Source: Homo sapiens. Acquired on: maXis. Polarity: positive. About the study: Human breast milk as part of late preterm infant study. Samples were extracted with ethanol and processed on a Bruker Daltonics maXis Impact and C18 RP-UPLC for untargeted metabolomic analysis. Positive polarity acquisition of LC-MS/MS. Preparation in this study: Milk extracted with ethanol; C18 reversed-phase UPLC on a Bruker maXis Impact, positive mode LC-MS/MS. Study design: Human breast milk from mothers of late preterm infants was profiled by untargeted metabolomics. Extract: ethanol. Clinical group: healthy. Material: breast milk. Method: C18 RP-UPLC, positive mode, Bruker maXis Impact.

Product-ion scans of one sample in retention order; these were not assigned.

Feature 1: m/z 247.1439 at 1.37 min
117.0576:7 118.0657:45 143.0724:10 144.0802:37 145.0815:5 146.0609:100 147.0637:14 170.0586:14 188.0728:35

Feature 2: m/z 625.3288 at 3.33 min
477.9885:5 540.0060:13 558.0170:4 622.0288:100 623.0321:26

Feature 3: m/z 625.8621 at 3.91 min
477.9897:4 540.0058:8 541.0096:8 622.0294:40 623.0320:100 624.0342:20

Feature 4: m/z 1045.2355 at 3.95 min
243.1092:89 372.1505:100 426.2343:38 485.2365:67 572.3311:54 598.3175:47 687.3804:36 701.3770:49 729.4026:34 782.9077:43 783.4119:34 784.9411:71 785.4461:57 862.4794:55

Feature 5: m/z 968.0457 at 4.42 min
136.0755:59 169.1340:95 197.1283:97 226.1188:100 280.1656:82 339.2029:55 426.2364:88 522.7952:99 523.2949:62 603.3501:57 608.3746:59 659.8878:56 729.4062:65 763.4069:72

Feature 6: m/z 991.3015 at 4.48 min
136.0754:61 169.1333:58 197.1285:76 205.1193:62 280.1660:84 298.1776:54 325.1877:62 365.2083:52 426.2364:71 572.3325:100 572.8309:59 603.3494:61 729.4061:53 862.4780:72

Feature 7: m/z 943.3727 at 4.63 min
183.1504:80 185.1650:100 205.1192:62 211.1456:64 213.1604:83 226.1203:50 280.1672:60 310.2130:67 354.1770:73 453.2474:55 552.3163:58 572.3301:64 663.3829:44 862.4794:43

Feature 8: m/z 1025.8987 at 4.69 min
183.1492:11 211.1428:13 226.1189:50 227.1256:10 323.1743:12 345.1773:100 346.1802:20 347.1827:9 408.2592:12 436.2529:26 437.2617:9 555.3171:14 697.3685:18 780.4227:9

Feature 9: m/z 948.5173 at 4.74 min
185.0932:28 211.1447:33 217.1343:19 268.1295:87 269.1339:21 286.1399:100 287.1414:18 326.2080:25 371.2304:34 381.2149:61 399.2240:50 400.2254:18 507.2264:32 948.5176:58

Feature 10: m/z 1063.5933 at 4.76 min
183.1508:12 198.1232:7 211.1451:8 226.1186:42 323.1758:8 327.1622:8 328.1512:8 345.1783:100 346.1817:31 408.2667:8 436.2572:24 598.3013:7 697.3632:8 780.4301:8

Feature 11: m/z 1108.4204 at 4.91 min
183.1504:14 198.1249:9 211.1431:10 226.1189:49 323.1729:9 327.1693:8 345.1781:100 346.1804:20 436.2559:35 437.2576:10 555.3155:16 598.3019:9 780.4274:20 781.4297:8

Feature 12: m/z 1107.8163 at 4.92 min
183.1493:16 198.1245:10 211.1448:12 226.1184:51 323.1736:11 345.1784:100 346.1815:17 408.2619:9 436.2568:35 437.2581:12 555.3142:13 598.3041:10 780.4256:18 781.4258:10

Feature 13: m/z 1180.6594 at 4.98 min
183.1501:21 198.1244:15 211.1443:20 226.1195:100 323.1717:26 341.1830:80 342.1859:18 436.2560:45 470.2457:17 511.2880:24 598.2994:19 624.3727:20 905.4847:18 1059.6174:23

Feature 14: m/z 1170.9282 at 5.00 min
183.1498:51 211.1444:47 226.1194:100 323.1716:39 436.2575:58 511.2878:33 598.3025:30 624.3705:35 640.3778:45 640.8831:31 1015.8260:29 1016.0768:37 1016.3276:34 1059.6226:29

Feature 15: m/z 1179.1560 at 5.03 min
183.1491:23 211.1455:22 226.1188:100 323.1742:27 327.1671:14 341.1821:73 342.1847:16 436.2555:34 470.2430:13 511.2875:23 598.3012:18 624.3738:21 905.4887:18 1059.6218:18

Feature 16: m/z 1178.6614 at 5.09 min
183.1494:31 203.1213:19 211.1449:31 226.1194:100 323.1738:35 327.1673:26 341.1836:62 342.1866:21 436.2542:56 511.2873:28 598.3043:19 624.3730:31 905.4875:24 1059.6282:29

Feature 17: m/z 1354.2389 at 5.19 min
183.1480:50 226.1182:64 244.1663:52 268.1664:64 367.2343:54 410.2400:76 453.2449:60 465.2133:50 473.2435:100 566.3311:56 578.2997:81 584.3080:51 682.3688:52 1171.6188:69

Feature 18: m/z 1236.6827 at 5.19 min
226.1191:85 268.1309:17 286.1404:20 323.1716:13 327.1699:14 341.1819:100 342.1854:19 381.2167:19 399.2237:24 436.2552:27 511.2870:13 624.3690:15 905.4846:18 1059.6178:19

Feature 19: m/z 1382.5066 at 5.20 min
226.1193:37 268.1664:46 367.2368:45 410.2402:53 453.2490:37 566.3286:44 578.2981:52 584.3102:49 682.3708:48 736.3677:48 1284.7031:47 1363.7279:100 1364.7314:65 1365.7352:38

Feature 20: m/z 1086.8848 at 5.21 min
183.1496:56 211.1456:45 226.1190:100 268.1306:49 286.1402:61 323.1728:36 354.1789:27 371.2311:29 381.2149:52 399.2253:56 436.2573:53 511.2878:27 598.3027:31 624.3729:45

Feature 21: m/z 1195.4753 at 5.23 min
183.1490:42 211.1450:44 226.1197:100 268.1304:68 286.1398:68 323.1719:52 371.2293:41 381.2151:59 399.2255:75 436.2566:74 511.2873:41 624.3715:42 1060.6013:44 1143.6508:39

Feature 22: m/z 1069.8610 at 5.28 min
101.0705:22 183.1496:57 198.1232:21 211.1441:47 226.1193:100 323.1747:34 327.1677:27 354.1767:39 436.2575:42 453.2484:21 511.2859:25 624.3720:34 640.3701:25 640.8803:22

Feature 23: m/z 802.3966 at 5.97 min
140.0690:7 152.0714:20 188.0903:7 337.2752:89 338.2782:16 538.2885:21 556.3030:100 557.3083:36 586.3161:14 587.3212:9 604.3176:7 605.3246:10 766.3817:7 802.3958:12

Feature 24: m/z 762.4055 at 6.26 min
122.0590:9 140.0721:5 152.0724:17 188.0921:6 220.0373:14 276.0649:14 438.3039:8 516.3080:100 517.3142:36 518.3214:4 546.3191:17 547.3214:5 564.3291:8

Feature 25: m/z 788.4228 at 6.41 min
106.0654:6 122.0566:8 152.0682:8 170.0805:9 184.0719:13 188.0892:6 220.0366:13 276.0652:18 542.3242:100 543.2494:6 543.3271:32 572.3326:16 573.3369:6 590.3420:7

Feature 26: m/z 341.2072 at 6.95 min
173.0084:3 239.1350:5 257.1422:13 275.1531:26 341.2080:100

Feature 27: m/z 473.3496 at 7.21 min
112.0284:25 131.0012:19 149.0125:17 167.0244:9 217.1280:61 223.0490:36 267.1634:12 285.1753:22 303.1851:49 322.2272:100 322.7291:37 323.2287:9 359.2109:39 377.2222:26

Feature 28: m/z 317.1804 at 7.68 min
110.9719:5 115.9801:5 149.0604:5 189.0444:6 203.0515:5 227.0984:5 317.1791:100

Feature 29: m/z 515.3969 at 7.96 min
112.0276:18 131.0019:7 149.0131:7 223.0497:20 231.1436:44 240.1494:7 295.1943:7 313.2036:16 331.2189:25 350.2589:100 350.7615:44 351.2606:10 387.2434:28 405.2478:6

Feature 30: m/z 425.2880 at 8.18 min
365.1053:15 425.2885:100
